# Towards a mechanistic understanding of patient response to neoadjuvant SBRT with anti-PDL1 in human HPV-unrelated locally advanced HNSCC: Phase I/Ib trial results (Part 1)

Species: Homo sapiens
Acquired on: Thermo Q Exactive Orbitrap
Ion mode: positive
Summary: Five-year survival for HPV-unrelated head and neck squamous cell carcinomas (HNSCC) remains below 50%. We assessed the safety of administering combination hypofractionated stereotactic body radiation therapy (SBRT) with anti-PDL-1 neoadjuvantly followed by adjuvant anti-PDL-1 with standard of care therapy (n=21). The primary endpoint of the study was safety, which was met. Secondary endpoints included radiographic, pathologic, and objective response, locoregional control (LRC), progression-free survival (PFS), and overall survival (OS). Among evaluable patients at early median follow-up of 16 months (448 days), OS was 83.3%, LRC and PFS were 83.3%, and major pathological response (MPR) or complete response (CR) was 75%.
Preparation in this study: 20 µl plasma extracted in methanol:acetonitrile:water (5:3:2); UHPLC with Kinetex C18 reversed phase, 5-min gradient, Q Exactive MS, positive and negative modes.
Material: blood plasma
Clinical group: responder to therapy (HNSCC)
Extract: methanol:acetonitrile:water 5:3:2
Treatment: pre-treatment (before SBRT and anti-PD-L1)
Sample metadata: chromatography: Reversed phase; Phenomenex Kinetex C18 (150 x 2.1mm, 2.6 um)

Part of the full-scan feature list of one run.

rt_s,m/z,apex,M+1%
38,361.009,8.2e5,-
38,125.021,7.8e5,-
38,169.986,7.8e5,-
38,84.045,7.5e5,-
38,172.980,6.7e5,-
38,118.061,6.1e5,-
38,300.004,5.8e5,-
38,98.058,5.4e5,-
38,115.064,5.3e5,-
38,177.025,5.3e5,-
38,116.993,4.8e5,-
38,240.967,4.5e5,-
38,293.022,4.3e5,-
38,359.091,3.6e5,-
38,356.041,3.5e5,-
39,203.052,7.8e7,7
39,114.066,4.0e7,5
39,74.061,9.8e6,4
39,76.076,4.5e6,-
39,135.003,3.7e6,-
39,129.066,3.6e6,-
39,244.079,2.5e6,9
39,104.993,2.0e6,-
39,176.103,1.4e6,-
39,148.060,1.4e6,8
39,198.085,1.1e6,-
39,159.076,1.0e6,-
39,148.004,7.9e5,-
39,241.031,6.8e5,-
39,200.044,6.6e5,-
39,102.055,6.4e5,-
39,151.039,5.3e5,-
39,192.024,5.3e5,-
39,290.075,5.2e5,-
39,106.050,4.9e5,-
39,405.098,4.5e5,-
39,220.557,3.9e5,-
39,249.107,3.6e5,-
39,132.077,2.7e7,5
39,140.068,2.6e7,5
39,257.147,2.3e6,-
39,83.022,1.9e6,-
39,74.097,1.7e6,4
39,146.118,1.5e6,-
39,94.066,1.3e6,-
39,156.042,9.5e5,-
39,122.027,8.2e5,-
39,154.059,6.0e5,-
39,276.119,5.7e5,-
39,253.127,4.8e5,-
39,98.513,4.6e5,-
39,365.105,4.0e5,-
39,165.991,3.6e5,-
39,116.071,8.7e7,6
39,70.066,4.6e6,5
39,160.034,2.0e6,-
39,138.055,1.6e6,-
39,138.053,1.5e6,-
39,102.067,6.6e5,-
39,160.037,4.5e5,-
39,277.089,4.0e5,-
39,117.068,3.7e5,-
40,187.058,8.1e5,-
40,182.081,2.2e7,10
40,169.036,1.8e7,6
40,130.086,9.4e6,7
40,165.055,5.7e6,11
40,136.076,4.7e6,9
40,160.133,3.5e6,9
40,137.046,2.7e6,5
40,212.999,2.0e6,16
40,144.102,1.8e6,6
40,133.032,1.7e6,-
40,119.016,1.6e6,-
40,123.044,1.6e6,7
40,226.045,9.2e5,-
40,247.042,8.6e5,-
40,186.112,8.5e5,-
40,119.049,7.5e5,-
40,147.044,7.4e5,-
40,148.097,6.4e5,-
40,259.079,6.3e5,-
40,267.059,5.1e5,-
40,159.028,5.0e5,-
40,163.053,4.4e5,-
40,192.069,4.1e5,-
40,261.058,4.0e5,-
40,86.097,2.4e8,6
40,118.086,6.0e7,6
40,132.102,3.1e7,7
40,204.123,2.8e7,9
40,72.082,1.8e7,5
40,150.058,4.6e6,7
40,102.128,1.6e6,-
40,229.155,1.3e6,10
40,218.139,1.2e6,-
40,215.016,1.1e6,-
40,191.017,9.7e5,-
40,87.094,8.5e5,-
40,172.977,8.2e5,-
40,270.958,7.2e5,-
40,207.162,7.1e5,-
40,248.976,6.1e5,-
40,158.118,6.0e5,-
40,154.990,5.7e5,-
40,182.985,5.3e5,-
40,104.053,5.3e5,-
40,84.082,4.7e5,-
40,176.066,4.7e5,-
40,221.003,4.0e5,-
40,85.029,3.8e5,-
40,137.988,3.7e5,-
41,102.034,2.4e6,-
41,167.013,8.4e5,-
41,110.020,5.5e5,-
41,198.097,5.5e5,-
41,126.022,3.8e5,-
41,151.035,3.6e5,-
41,80.949,2.4e6,-
41,166.086,1.7e6,10
41,82.946,9.1e5,-
41,153.066,7.2e5,-
41,125.986,5.4e5,-
41,261.011,4.3e5,-
41,310.976,4.2e5,-
41,142.948,3.9e6,-
41,164.930,1.9e6,-
41,323.011,9.6e5,-
42,262.907,6.2e5,-
43,98.985,1.0e7,-
43,140.011,2.1e6,3
43,79.022,1.9e6,3
43,136.062,8.0e5,-
44,146.027,7.3e5,-
44,148.043,4.8e5,-
48,172.977,4.5e5,-
48,281.922,1.1e6,6
49,322.949,4.6e5,-
49,242.982,3.4e6,7
49,291.951,7.5e5,9
49,473.949,9.6e5,15
49,219.966,7.5e5,5
49,236.998,4.3e5,-
50,437.972,8.6e6,19
50,182.081,2.5e6,10
50,165.055,5.9e5,-
50,435.977,5.9e5,22
50,393.982,1.9e6,14
50,136.076,6.0e5,10
50,256.042,4.1e5,-
50,230.990,2.4e6,7
50,409.019,1.2e6,13
50,615.035,6.5e5,-
50,188.055,3.8e5,-
51,210.061,8.8e7,7
51,215.016,5.0e7,7
51,193.034,3.0e7,7
51,129.018,2.7e7,5
51,147.029,2.3e7,6
51,175.024,1.8e7,7
51,139.002,1.1e7,7
51,157.013,6.3e6,6
51,111.008,6.2e6,6
51,407.043,2.1e6,13
51,402.087,1.7e6,15
51,87.008,5.6e5,-
51,238.092,5.2e5,12
51,308.021,2.0e6,20
51,68.998,1.0e6,-
52,125.108,4.6e5,-
52,293.098,3.6e5,-
53,132.102,6.9e6,7
53,212.008,1.4e6,-
56,287.980,4.0e5,-
56,423.008,3.6e5,-
57,111.044,2.3e6,-
57,100.076,1.1e6,-
57,114.092,1.1e6,7
57,116.071,5.4e5,7
57,236.998,5.0e5,-
57,99.045,4.9e5,-
57,87.045,4.7e5,-
57,157.021,4.0e5,10
58,127.039,3.6e6,7
58,110.060,2.4e6,-
58,223.063,1.1e6,4
58,113.060,1.1e6,8
58,80.050,9.6e5,-
58,112.076,8.3e5,-
58,124.076,5.8e5,-
58,297.082,4.5e5,-
58,138.091,4.0e5,-
58,109.076,3.5e5,-
59,463.130,4.4e5,41
59,371.101,9.4e5,28
60,129.055,1.6e6,-
60,74.061,1.5e6,4
60,84.045,1.1e6,6
60,130.086,9.6e5,-
60,88.076,8.9e5,-
